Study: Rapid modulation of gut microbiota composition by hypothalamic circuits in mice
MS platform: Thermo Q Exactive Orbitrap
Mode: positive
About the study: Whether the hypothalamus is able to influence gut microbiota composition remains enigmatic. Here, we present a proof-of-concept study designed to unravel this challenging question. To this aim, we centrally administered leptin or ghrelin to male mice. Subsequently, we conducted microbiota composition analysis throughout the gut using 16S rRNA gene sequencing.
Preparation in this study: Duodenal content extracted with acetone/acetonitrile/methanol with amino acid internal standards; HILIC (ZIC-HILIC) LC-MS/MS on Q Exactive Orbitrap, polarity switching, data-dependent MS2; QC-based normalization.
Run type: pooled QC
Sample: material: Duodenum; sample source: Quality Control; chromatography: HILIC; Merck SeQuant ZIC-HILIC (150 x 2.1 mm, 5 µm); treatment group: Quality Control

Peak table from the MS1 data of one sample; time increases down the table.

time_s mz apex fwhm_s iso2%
367 84.0442 7.5e4 29 -
367 373.2071 6.1e4 16 -
367 355.2629 4.1e4 33 -
370 282.2787 8.1e5 13 -
370 200.1644 4.8e5 16 -
370 180.1017 3.6e5 13 -
370 205.0818 2.3e5 13 -
370 391.1969 1.6e5 10 -
370 343.1970 1.6e5 13 -
370 329.1813 1.3e5 13 -
370 217.1333 1.2e5 10 -
370 550.3507 1.2e5 23 -
370 654.3444 1.2e5 13 -
370 471.3538 8.5e4 20 -
370 547.3041 7.6e4 13 -
370 233.1282 6.7e4 13 -
370 718.5359 6.0e4 29 -
370 144.1018 5.5e4 36 -
370 456.2447 5.4e4 10 -
373 144.1382 1.6e6 13 -
373 84.0573 8.3e5 20 -
373 298.2737 5.0e5 20 -
373 250.1434 2.6e5 10 -
373 149.1487 2.5e5 13 -
373 574.3131 1.8e5 13 -
373 182.9850 1.6e5 29 -
373 130.1086 1.3e5 23 -
373 145.1083 1.1e5 10 -
373 824.5791 9.3e4 13 -
373 103.9551 8.4e4 23 -
373 280.2630 6.8e4 16 -
373 383.2284 5.4e4 16 -
373 81.0253 4.6e4 69 -
377 430.3159 1.3e6 20 3
377 456.3317 9.3e5 23 4
377 286.2736 4.8e5 13 -
377 761.3019 4.6e5 13 -
377 263.1421 3.1e5 13 -
377 122.0958 2.7e5 29 -
377 246.1082 1.6e5 13 -
377 213.1232 1.2e5 23 -
377 131.1623 1.0e5 33 -
377 661.3209 1.0e5 23 -
377 400.3416 8.6e4 20 -
377 188.1280 4.8e4 20 -
377 133.0609 4.4e4 23 -
380 132.1018 1.9e6 10 -
380 358.2582 1.4e6 13 -
380 100.0756 1.3e6 56 -
380 123.0552 1.2e6 88 -
380 274.2008 1.1e6 13 -
380 454.3157 9.9e5 13 -
380 60.0446 8.1e5 59 -
380 230.1748 7.9e5 13 -
380 302.2144 4.7e5 13 -
380 164.0738 3.9e5 10 -
380 286.2008 3.3e5 16 -
380 74.0600 3.2e5 16 -
380 72.0808 2.3e5 85 -
380 350.2068 2.1e5 13 -
380 172.1330 2.1e5 13 -
380 476.3003 1.9e5 13 -
380 442.3160 1.7e5 10 -
380 246.1598 1.2e5 13 -
380 70.0652 9.1e4 20 -
380 264.1704 7.9e4 13 -
380 111.0201 4.2e4 59 -
383 166.0722 1.0e6 13 -
383 363.1328 2.7e5 20 -
383 272.2579 2.6e5 13 -
383 416.3363 2.4e5 13 -
383 696.4158 1.1e5 16 -
383 414.2848 9.0e4 13 -
383 412.3056 8.4e4 13 -
383 181.1333 6.8e4 16 -
386 302.3049 1.0e6 13 -
386 218.1133 5.4e5 13 -
386 426.2844 4.6e5 13 -
386 774.5418 3.7e5 13 -
386 398.2896 3.6e5 13 -
386 142.0862 2.4e5 16 -
386 201.1232 2.1e5 13 -
386 201.0869 2.0e5 13 -
386 804.5885 1.5e5 16 -
386 124.1022 7.3e4 16 -
390 400.2689 1.0e6 13 -
390 535.3226 8.4e5 26 -
390 316.2114 6.3e5 10 -
390 224.0949 5.2e5 13 -
390 300.1988 5.0e5 13 -
390 780.5886 3.7e5 20 -
390 83.0396 3.6e5 10 -
390 470.3839 3.4e5 10 -
390 302.1957 3.4e5 13 -
390 79.0290 3.3e5 23 -
390 468.3683 3.2e5 10 -
390 412.2690 2.4e5 10 -
390 184.0637 2.1e5 16 -
390 438.3209 1.3e5 20 -
390 392.2540 9.8e4 20 -
